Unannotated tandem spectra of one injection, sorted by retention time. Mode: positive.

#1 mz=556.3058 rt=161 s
Top [above 70% of base peak] at m/z 185.098.
High [30-70%] at m/z 127.032, 186.106, 230.096, 512.315.
Mid [10-30%] at m/z 435.230, 494.303.
Low [below 10%] at m/z 86.097, 91.055, 126.025, 145.043, 184.091, 290.211, 313.269, 417.218.

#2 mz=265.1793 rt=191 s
Top [above 70% of base peak] at m/z 247.169.
High [30-70%] at m/z 79.054, 81.070, 83.086, 91.054, 93.070, 95.086, 107.085, 111.081, 119.085, 121.101, 131.086, 145.101, 149.096, 163.112, 201.163, 219.174, 229.158, 265.183.
Mid [10-30%] at m/z 95.049, 97.065, 101.060, 105.070, 107.049, 109.065, 109.101, 111.044, 117.070, 133.101, 135.081, 135.117, 137.096, 151.112, 159.116, 187.148, 233.165.

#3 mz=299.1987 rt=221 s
Top [above 70% of base peak] at m/z 299.200.
High [30-70%] at m/z 187.112.
Mid [10-30%] at m/z 79.054, 81.070, 91.054, 93.070, 95.086, 97.065, 99.080, 105.070, 109.101, 117.070, 119.085, 121.101, 129.070, 131.085, 133.101, 141.070, 141.127, 143.086, 145.101, 155.085, 157.101, 159.117, 169.101, 171.117, 183.117, 185.096, 185.132, 197.132, 211.111, 215.143, 229.122, 263.178, 263.201, 281.186.

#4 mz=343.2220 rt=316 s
Top [above 70% of base peak] at m/z 163.075, 343.221.
High [30-70%] at m/z 105.033.
Low [below 10%] at m/z 81.070, 218.994.

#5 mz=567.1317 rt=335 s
Top [above 70% of base peak] at m/z 567.132.
Mid [10-30%] at m/z 499.313.
Low [below 10%] at m/z 136.821, 423.164, 552.535.

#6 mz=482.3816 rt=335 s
Top [above 70% of base peak] at m/z 395.313.
High [30-70%] at m/z 379.318, 482.382.

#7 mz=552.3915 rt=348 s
Top [above 70% of base peak] at m/z 431.313.
High [30-70%] at m/z 140.068, 184.073, 552.387.
Mid [10-30%] at m/z 104.107, 449.324, 465.319.
Low [below 10%] at m/z 82.054, 85.936, 86.097, 125.000, 260.145, 286.191, 356.161, 358.147, 379.791, 416.351.

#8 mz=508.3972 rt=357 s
Top [above 70% of base peak] at m/z 421.329.
High [30-70%] at m/z 508.397.
Mid [10-30%] at m/z 405.334.

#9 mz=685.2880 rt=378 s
Top [above 70% of base peak] at m/z 580.269.
Mid [10-30%] at m/z 635.255, 667.275.
Low [below 10%] at m/z 158.023, 169.932, 171.034, 193.149, 213.039, 236.861, 331.223, 507.242, 521.257, 533.211, 533.815, 548.241, 565.249, 579.260, 607.252, 669.727.

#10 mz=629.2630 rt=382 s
Top [above 70% of base peak] at m/z 553.221, 629.272.
Mid [10-30%] at m/z 525.226, 569.238.
Low [below 10%] at m/z 236.965, 343.946, 482.189, 524.217, 561.157.

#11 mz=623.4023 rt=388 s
Top [above 70% of base peak] at m/z 555.387, 623.405.
Mid [10-30%] at m/z 605.398.
Low [below 10%] at m/z 133.053, 283.167, 295.168, 323.193, 584.797, 614.546.

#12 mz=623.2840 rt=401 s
Top [above 70% of base peak] at m/z 623.283.
High [30-70%] at m/z 563.267.
Low [below 10%] at m/z 104.044, 415.772, 605.277.

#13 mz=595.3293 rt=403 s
Top [above 70% of base peak] at m/z 595.328.
Mid [10-30%] at m/z 535.231, 551.303, 577.314.
Low [below 10%] at m/z 103.900, 157.188, 435.221, 507.241, 523.307, 524.865, 549.323, 577.227.

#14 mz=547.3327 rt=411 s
Top [above 70% of base peak] at m/z 111.044, 269.036.
Mid [10-30%] at m/z 194.999, 251.026.
Low [below 10%] at m/z 83.049, 104.968, 547.335.

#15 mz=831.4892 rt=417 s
Top [above 70% of base peak] at m/z 831.487.
Mid [10-30%] at m/z 188.068, 471.281.
Low [below 10%] at m/z 324.214, 383.195.

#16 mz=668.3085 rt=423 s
Top [above 70% of base peak] at m/z 668.307.
High [30-70%] at m/z 565.280, 576.255.
Mid [10-30%] at m/z 462.226, 533.253, 549.271, 608.285, 636.282.
Low [below 10%] at m/z 83.906, 121.920, 155.136, 304.865, 436.861.

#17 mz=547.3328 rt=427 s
Top [above 70% of base peak] at m/z 111.044, 269.036.
Mid [10-30%] at m/z 194.999, 251.026.
Low [below 10%] at m/z 83.049, 547.333.

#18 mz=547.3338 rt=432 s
Top [above 70% of base peak] at m/z 111.044, 269.036.
High [30-70%] at m/z 194.999.
Mid [10-30%] at m/z 251.026.
Low [below 10%] at m/z 83.049, 547.327.

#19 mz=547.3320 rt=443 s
Top [above 70% of base peak] at m/z 111.044, 269.036.
Mid [10-30%] at m/z 194.999, 251.026.
Low [below 10%] at m/z 547.328.

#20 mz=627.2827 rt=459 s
Top [above 70% of base peak] at m/z 585.271.
High [30-70%] at m/z 627.282.
Mid [10-30%] at m/z 541.277, 584.261.
Low [below 10%] at m/z 119.842, 297.793, 369.197, 497.258, 508.154, 526.256, 583.292.

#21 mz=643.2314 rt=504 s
Top [above 70% of base peak] at m/z 625.221, 643.232.
Mid [10-30%] at m/z 519.193, 549.203, 565.201, 593.195.
Low [below 10%] at m/z 147.938, 196.900, 483.217, 493.180, 520.166, 523.190, 533.180, 537.207, 555.214, 575.186, 611.210.

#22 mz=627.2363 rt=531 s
Top [above 70% of base peak] at m/z 567.216, 627.237.
Mid [10-30%] at m/z 494.187.
Low [below 10%] at m/z 140.116, 314.869, 429.468, 459.213, 495.193, 521.207, 566.936.

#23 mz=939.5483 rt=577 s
Top [above 70% of base peak] at m/z 556.195.
High [30-70%] at m/z 629.224.
Mid [10-30%] at m/z 497.181.
Low [below 10%] at m/z 524.167, 569.207, 574.203, 597.204, 661.253.

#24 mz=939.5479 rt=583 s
Top [above 70% of base peak] at m/z 556.195.
High [30-70%] at m/z 629.224.
Mid [10-30%] at m/z 497.185.
Low [below 10%] at m/z 91.864, 169.086, 253.744, 305.013, 306.022, 307.118, 524.167, 569.208, 661.258, 735.441, 775.684, 872.817, 917.572.

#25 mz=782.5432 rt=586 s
Top [above 70% of base peak] at m/z 538.519.
High [30-70%] at m/z 284.295.
Mid [10-30%] at m/z 95.086, 266.284, 556.531.
Low [below 10%] at m/z 81.070, 83.086, 97.101, 98.909, 109.101, 254.285, 272.258, 308.263, 349.972, 460.956, 520.509, 764.532.

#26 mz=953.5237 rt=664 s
Top [above 70% of base peak] at m/z 588.221.
Mid [10-30%] at m/z 455.170, 483.166, 615.208, 643.203, 675.225.
Low [below 10%] at m/z 203.094, 377.706, 439.789, 460.361, 487.197, 494.394, 555.186, 560.228, 615.116, 647.226.

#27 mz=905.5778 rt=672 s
Top [above 70% of base peak] at m/z 567.260, 627.282, 905.580.
High [30-70%] at m/z 626.270.
Mid [10-30%] at m/z 595.252.
Low [below 10%] at m/z 94.088, 182.174, 194.069, 203.041, 278.242, 314.126, 449.197, 455.967, 456.049, 493.222, 507.238, 535.225, 609.270, 611.239.

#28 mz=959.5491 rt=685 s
Top [above 70% of base peak] at m/z 621.231.
High [30-70%] at m/z 545.216, 649.229.
Mid [10-30%] at m/z 577.240, 927.514.
Low [below 10%] at m/z 373.355, 378.409, 402.827, 473.163, 527.205, 851.931, 875.203.

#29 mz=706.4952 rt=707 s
Top [above 70% of base peak] at m/z 495.265.
High [30-70%] at m/z 439.202, 551.328, 607.391.
Mid [10-30%] at m/z 327.076, 383.141, 663.454.
Low [below 10%] at m/z 87.044, 221.125, 332.995, 629.249.

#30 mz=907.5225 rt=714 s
Top [above 70% of base peak] at m/z 629.225.
High [30-70%] at m/z 601.231.
Mid [10-30%] at m/z 513.178, 525.214, 569.207.
Low [below 10%] at m/z 239.765, 280.238, 469.184, 541.200, 553.224, 611.250.

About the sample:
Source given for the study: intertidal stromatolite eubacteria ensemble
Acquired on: Q Exactive
Preparation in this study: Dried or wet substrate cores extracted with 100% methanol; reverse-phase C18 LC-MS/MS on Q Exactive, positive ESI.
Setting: Middle of pool
Core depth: middle
Time: day 2
Method: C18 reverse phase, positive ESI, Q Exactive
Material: stromatolite substrate core
Extract: methanol (100%)
Dataset: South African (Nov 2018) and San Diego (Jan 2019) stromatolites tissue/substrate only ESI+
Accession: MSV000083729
